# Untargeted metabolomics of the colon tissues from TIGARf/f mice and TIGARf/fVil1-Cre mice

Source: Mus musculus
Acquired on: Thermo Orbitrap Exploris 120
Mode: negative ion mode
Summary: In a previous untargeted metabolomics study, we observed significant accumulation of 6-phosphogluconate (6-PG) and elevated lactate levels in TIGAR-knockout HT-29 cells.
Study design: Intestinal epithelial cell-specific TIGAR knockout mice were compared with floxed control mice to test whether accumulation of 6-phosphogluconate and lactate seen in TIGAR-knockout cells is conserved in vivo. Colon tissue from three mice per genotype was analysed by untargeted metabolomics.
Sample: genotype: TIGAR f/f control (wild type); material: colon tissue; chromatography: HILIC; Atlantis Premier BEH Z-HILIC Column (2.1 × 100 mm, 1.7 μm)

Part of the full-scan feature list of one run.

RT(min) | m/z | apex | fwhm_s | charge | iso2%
4.62 | 201.0710 | 8.5e5 | 5 | 1 | 21
4.62 | 78.9582 | 6.1e5 | 4 | - | -
4.62 | 499.1826 | 4.9e5 | 3 | - | -
4.62 | 520.1225 | 4.7e5 | 4 | 2 | -
4.62 | 317.1144 | 3.1e5 | 4 | - | -
4.62 | 285.0816 | 2.7e6 | 4 | 1 | -
4.62 | 202.0788 | 2.5e6 | 5 | 1 | -
4.62 | 171.0064 | 1.9e6 | 4 | 1 | -
4.62 | 78.9590 | 1.6e6 | 5 | - | -
4.62 | 203.0866 | 1.6e6 | 3 | - | -
4.62 | 257.0431 | 1.1e6 | 4 | - | -
4.62 | 648.6738 | 4.0e5 | 3 | 2 | -
4.62 | 832.3009 | 3.6e5 | 3 | 1 | -
4.63 | 319.0912 | 1.5e6 | 5 | - | -
4.63 | 72.0091 | 1.2e6 | 4 | - | -
4.63 | 189.0128 | 1.1e6 | 2 | - | -
4.63 | 70.0298 | 5.4e5 | 3 | - | -
4.63 | 645.2519 | 4.1e5 | 3 | - | -
4.63 | 87.0087 | 2.0e6 | 1 | - | -
4.63 | 784.1498 | 1.1e6 | 6 | - | -
4.63 | 448.1222 | 3.9e5 | 4 | - | -
4.63 | 456.1038 | 3.8e5 | 3 | - | -
4.63 | 133.0143 | 3.2e5 | 4 | - | -
4.63 | 200.0564 | 2.5e6 | 2 | - | -
4.63 | 168.9894 | 1.2e6 | 2 | - | -
4.63 | 618.2408 | 4.6e5 | 2 | 1 | -
4.64 | 103.0037 | 1.2e6 | 2 | - | -
4.64 | 102.0561 | 1.1e6 | 4 | - | -
4.64 | 135.0301 | 2.0e6 | 2 | - | -
4.64 | 186.0384 | 9.1e5 | 3 | - | -
4.64 | 189.0881 | 6.0e5 | 4 | - | -
4.64 | 292.0651 | 4.4e5 | 4 | - | -
4.64 | 875.3431 | 3.7e5 | 3 | 1 | -
4.66 | 85.0295 | 1.1e6 | 6 | - | -
4.66 | 173.0931 | 4.0e5 | 2 | - | -
4.66 | 140.0353 | 3.8e5 | 4 | - | -
4.66 | 99.0088 | 2.0e6 | 2 | - | -
4.66 | 189.0129 | 1.6e6 | 2 | 1 | -
4.66 | 71.0139 | 1.5e6 | 1 | - | -
4.66 | 256.0439 | 8.2e5 | 3 | - | -
4.66 | 230.1146 | 7.4e5 | 4 | - | -
4.66 | 216.0238 | 7.1e5 | 6 | - | -
4.67 | 246.0441 | 8.0e5 | 5 | - | -
4.67 | 187.1088 | 4.7e5 | 5 | - | -
4.67 | 446.1512 | 4.4e5 | 4 | 1 | -
4.67 | 170.0458 | 4.3e5 | 1 | - | -
4.67 | 168.9894 | 1.1e6 | 2 | - | -
4.67 | 96.9696 | 6.2e5 | 5 | - | -
4.67 | 283.0548 | 3.1e5 | 4 | - | -
4.68 | 88.0404 | 2.6e6 | 2 | - | -
4.68 | 111.0088 | 1.7e6 | 1 | - | -
4.68 | 113.0357 | 1.2e6 | 1 | - | -
4.68 | 103.0037 | 1.1e6 | 2 | - | -
4.69 | 180.0596 | 2.0e6 | 1 | - | -
4.69 | 83.0138 | 2.8e6 | 2 | - | -
4.70 | 75.0088 | 2.2e6 | 2 | - | -
4.70 | 130.0227 | 1.2e6 | 1 | - | -
4.70 | 113.0357 | 8.4e5 | 2 | - | -
4.70 | 183.9863 | 5.2e5 | 4 | - | -
4.71 | 404.1042 | 8.8e5 | 4 | - | -
4.71 | 330.0807 | 3.4e5 | 4 | - | -
4.71 | 117.0194 | 2.9e6 | 2 | - | -
4.71 | 170.0458 | 1.5e6 | 3 | 1 | -
4.71 | 88.0124 | 7.7e5 | 1 | - | -
4.71 | 98.0611 | 3.6e5 | 3 | - | -
4.72 | 119.0350 | 2.2e6 | 1 | - | -
4.72 | 103.0037 | 1.9e6 | 3 | - | -
4.72 | 200.0564 | 1.7e6 | 2 | - | -
4.72 | 135.0299 | 1.5e6 | 3 | - | -
4.72 | 220.0827 | 7.9e5 | 3 | - | -
4.72 | 390.1013 | 7.0e5 | 4 | - | -
4.72 | 145.0143 | 5.5e5 | 7 | - | -
4.72 | 75.0088 | 3.0e6 | 2 | 1 | -
4.72 | 145.0619 | 7.0e5 | 5 | - | -
4.72 | 169.0118 | 4.3e5 | 3 | - | -
4.72 | 533.1358 | 3.8e5 | 3 | 1 | -
4.73 | 290.0882 | 2.4e6 | 4 | - | -
4.73 | 119.0350 | 2.3e6 | 2 | - | -
4.73 | 408.1619 | 5.7e5 | 3 | - | -
4.73 | 201.0710 | 8.0e5 | 4 | - | -
4.73 | 253.0565 | 8.0e5 | 4 | 1 | -
4.73 | 124.0074 | 7.8e5 | 4 | - | -
4.73 | 423.5709 | 7.5e5 | 4 | 2 | -
4.73 | 367.1048 | 5.0e5 | 3 | - | -
4.73 | 112.0122 | 4.8e5 | 4 | - | -
4.73 | 131.0236 | 3.5e5 | 4 | - | -
4.73 | 177.0405 | 1.5e6 | 3 | 1 | 28
4.73 | 97.0295 | 5.4e5 | 4 | - | -
4.74 | 202.0788 | 2.5e6 | 4 | 1 | -
4.74 | 74.0248 | 2.3e6 | 2 | - | -
4.74 | 215.0328 | 1.8e6 | 4 | 1 | 34
4.74 | 73.0295 | 1.3e6 | 5 | - | -
4.74 | 154.0622 | 6.4e5 | 5 | - | -
4.74 | 72.9931 | 6.2e5 | 5 | - | -
4.74 | 130.9986 | 5.9e5 | 5 | - | -
4.74 | 209.0303 | 5.6e5 | 4 | - | -
4.74 | 230.9969 | 4.5e5 | 3 | - | -
4.74 | 193.0353 | 3.3e5 | 4 | - | -
4.74 | 214.0486 | 1.9e6 | 3 | - | -
4.74 | 159.0299 | 1.8e6 | 4 | 1 | -
